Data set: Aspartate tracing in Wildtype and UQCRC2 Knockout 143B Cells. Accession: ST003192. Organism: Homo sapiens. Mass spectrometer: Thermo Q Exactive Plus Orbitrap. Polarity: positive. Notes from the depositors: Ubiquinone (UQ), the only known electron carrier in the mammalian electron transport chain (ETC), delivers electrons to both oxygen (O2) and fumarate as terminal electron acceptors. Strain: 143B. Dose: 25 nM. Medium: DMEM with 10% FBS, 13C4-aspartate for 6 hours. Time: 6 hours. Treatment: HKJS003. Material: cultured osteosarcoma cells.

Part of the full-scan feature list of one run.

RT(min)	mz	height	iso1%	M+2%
8.26	192.039	1.1e5	-	-
8.26	564.050	1.0e5	-	-
8.28	147.064	2.4e5	-	-
8.28	337.096	1.9e5	-	-
8.28	272.171	1.7e5	-	-
8.28	147.168	1.4e5	-	-
8.28	152.107	1.2e5	-	-
8.28	381.145	1.1e5	-	-
8.28	832.155	8.7e4	-	-
8.28	170.117	6.0e4	-	-
8.30	225.053	2.6e5	-	-
8.30	147.019	1.9e5	-	-
8.30	461.183	1.5e5	-	-
8.30	70.066	1.4e5	-	-
8.30	358.065	1.2e5	-	-
8.30	132.088	1.2e5	-	-
8.30	168.069	8.7e4	-	-
8.30	84.070	8.1e4	-	-
8.30	183.101	6.8e4	-	-
8.33	371.046	1.4e5	-	-
8.33	130.028	1.1e5	-	-
8.33	147.109	9.7e4	-	-
8.33	128.107	9.0e4	-	-
8.33	219.185	7.2e4	-	-
8.35	223.117	1.5e5	-	-
8.35	117.102	1.3e5	-	-
8.35	495.134	1.3e5	-	-
8.35	139.050	1.2e5	-	-
8.35	152.070	7.1e4	-	-
8.38	146.092	2.0e5	-	-
8.38	172.133	1.2e5	-	-
8.38	85.051	8.5e4	-	-
8.38	271.143	7.8e4	-	-
8.38	125.038	7.0e4	-	-
8.38	138.091	6.6e4	-	-
8.40	244.165	1.6e5	-	-
8.40	205.085	1.3e5	-	-
8.40	107.061	1.2e5	-	-
8.40	169.986	1.1e5	-	-
8.40	351.059	1.1e5	-	-
8.40	154.122	7.8e4	-	-
8.40	116.107	7.6e4	-	-
8.42	294.060	1.8e5	-	-
8.42	95.013	1.7e5	-	-
8.42	210.072	1.6e5	-	-
8.42	440.129	1.5e5	-	-
8.42	159.100	1.2e5	-	-
8.42	381.078	1.2e5	-	-
8.42	112.087	1.0e5	-	-
8.42	186.123	1.0e5	-	-
8.42	576.192	7.4e4	-	-
8.42	278.124	6.7e4	-	-
8.42	105.045	6.6e4	-	-
8.42	284.170	6.5e4	-	-
8.45	85.042	2.2e5	-	-
8.45	328.010	9.7e4	-	-
8.45	120.081	8.4e4	-	-
8.45	86.006	6.8e4	-	-
8.45	157.133	6.4e4	-	-
8.45	161.132	6.4e4	-	-
8.47	147.093	1.9e5	-	-
8.47	272.090	1.2e5	-	-
8.47	92.017	7.6e4	-	-
8.50	522.119	2.7e5	-	-
8.50	130.000	2.1e5	-	-
8.50	114.111	1.2e5	-	-
8.50	397.104	1.1e5	-	-
8.50	123.081	1.0e5	-	-
8.50	107.049	1.0e5	-	-
8.50	150.127	6.9e4	-	-
8.50	127.086	6.7e4	-	-
8.52	773.075	1.8e5	-	-
8.52	251.069	1.4e5	-	-
8.52	142.123	1.4e5	-	-
8.52	84.053	1.4e5	-	-
8.52	148.004	1.3e5	-	-
8.52	523.047	9.3e4	-	-
8.52	139.050	8.9e4	-	-
8.52	283.174	8.6e4	-	-
8.52	428.275	6.9e4	-	-
8.52	151.075	5.6e4	-	-
8.54	346.046	2.6e5	-	-
8.54	108.011	2.0e5	-	-
8.54	227.113	1.4e5	-	-
8.54	125.071	1.4e5	-	-
8.54	134.045	1.4e5	-	-
8.54	297.242	1.2e5	-	-
8.54	124.076	9.1e4	-	-
8.54	169.086	7.3e4	-	-
8.57	373.321	1.5e5	-	-
8.57	212.084	1.4e5	-	-
8.57	683.132	1.1e5	-	-
8.57	251.036	1.0e5	-	-
8.57	81.070	9.8e4	-	-
8.57	124.041	8.0e4	-	-
8.57	136.112	7.6e4	-	-
8.57	193.133	7.4e4	-	-
8.59	72.045	1.7e5	-	-
8.59	298.096	1.6e5	-	-
8.59	150.026	1.3e5	-	-
8.59	156.990	1.2e5	-	-
8.59	314.268	1.2e5	-	-
8.59	153.091	1.1e5	-	-
8.59	116.062	7.5e4	-	-
8.59	95.049	5.7e4	-	-
8.61	615.174	2.7e5	53	-
8.61	519.178	2.3e5	-	-
8.61	87.044	1.8e5	-	-
8.61	136.062	1.6e5	-	-
8.61	215.158	1.2e5	-	-
8.61	741.184	1.1e5	-	-
8.64	82.014	1.8e5	-	-
8.64	96.045	1.4e5	-	-
8.64	333.176	1.3e5	-	-
8.64	161.096	1.1e5	-	-
8.66	291.064	1.5e5	-	-
8.66	364.010	1.4e5	-	-
8.66	77.022	9.0e4	-	-
8.66	142.032	8.7e4	-	-
8.69	133.101	1.1e5	-	-
8.73	184.031	2.3e5	-	-
8.73	265.079	2.0e5	-	-
8.78	91.029	1.0e5	-	-
8.80	578.226	2.6e5	-	-
8.80	89.071	1.7e5	-	-
8.83	91.784	2.6e5	-	-
8.85	264.047	1.8e5	-	-
8.85	76.040	1.6e5	-	-
8.85	71.073	1.1e5	-	-
8.88	131.034	2.3e5	-	-
8.88	592.159	1.7e5	-	-
8.90	80.050	2.6e5	-	-
8.90	153.077	2.4e5	-	-
8.90	156.042	2.3e5	-	-
8.90	572.186	1.7e5	-	-
8.95	353.095	2.6e5	-	-
8.97	85.029	2.3e5	-	-
8.99	263.049	1.8e5	-	-
8.99	250.093	1.6e5	-	-
9.02	118.061	1.8e5	-	-
9.02	317.082	1.6e5	-	-
9.02	351.032	1.4e5	-	-
9.02	387.045	1.4e5	-	-
9.04	116.071	2.3e5	-	-
9.04	470.143	8.2e4	-	-
9.04	177.100	6.4e4	-	-
9.07	114.055	1.9e5	-	-
9.07	101.071	1.0e5	-	-
9.07	129.066	9.3e4	-	-
9.07	157.074	6.4e4	-	-
9.07	298.096	4.9e4	-	-
9.09	340.027	1.9e5	-	-
9.09	187.001	1.4e5	-	-
9.09	81.045	1.3e5	-	-
9.09	93.045	1.1e5	-	-
9.09	271.103	1.0e5	-	-
9.09	303.067	9.2e4	-	-
9.09	190.011	9.0e4	-	-
9.09	284.032	8.9e4	-	-
9.09	98.060	7.5e4	-	-
9.09	755.139	7.5e4	-	-
9.09	401.139	6.7e4	-	-
9.09	81.017	5.2e4	-	-
9.09	182.022	4.7e4	-	-
9.09	142.134	4.7e4	-	-
9.09	274.216	4.2e4	-	-
9.11	139.988	2.0e5	-	-
9.11	185.110	1.7e5	-	-
9.11	141.066	6.8e4	-	-
9.11	450.018	6.4e4	-	-
9.11	124.040	4.4e4	-	-
9.11	93.070	4.1e4	-	-
9.14	120.048	1.7e5	-	-
9.14	230.991	1.2e5	-	-
9.14	323.001	1.0e5	-	-
9.14	306.075	5.5e4	-	-
9.14	136.051	5.5e4	-	-
9.14	289.051	5.2e4	-	-
9.16	74.024	2.1e5	-	-
9.16	519.178	1.7e5	-	-
9.16	327.015	1.1e5	-	-
9.16	170.092	9.9e4	-	-
9.16	188.996	8.2e4	-	-
9.16	417.090	5.4e4	-	-
9.16	199.096	4.6e4	-	-
9.19	214.099	1.8e5	-	-
9.19	135.048	1.5e5	-	-
9.19	76.031	8.5e4	-	-
9.19	137.055	7.6e4	-	-
9.19	197.040	4.9e4	-	-
9.19	561.195	4.9e4	-	-
9.19	95.049	4.8e4	-	-
9.19	741.124	4.2e4	-	-
9.19	116.962	4.1e4	-	-
9.19	178.008	4.1e4	-	-
9.21	212.105	1.4e5	-	-
9.21	102.128	1.4e5	-	-
9.21	212.080	6.2e4	-	-
9.21	209.153	5.1e4	-	-
9.21	228.123	4.8e4	-	-
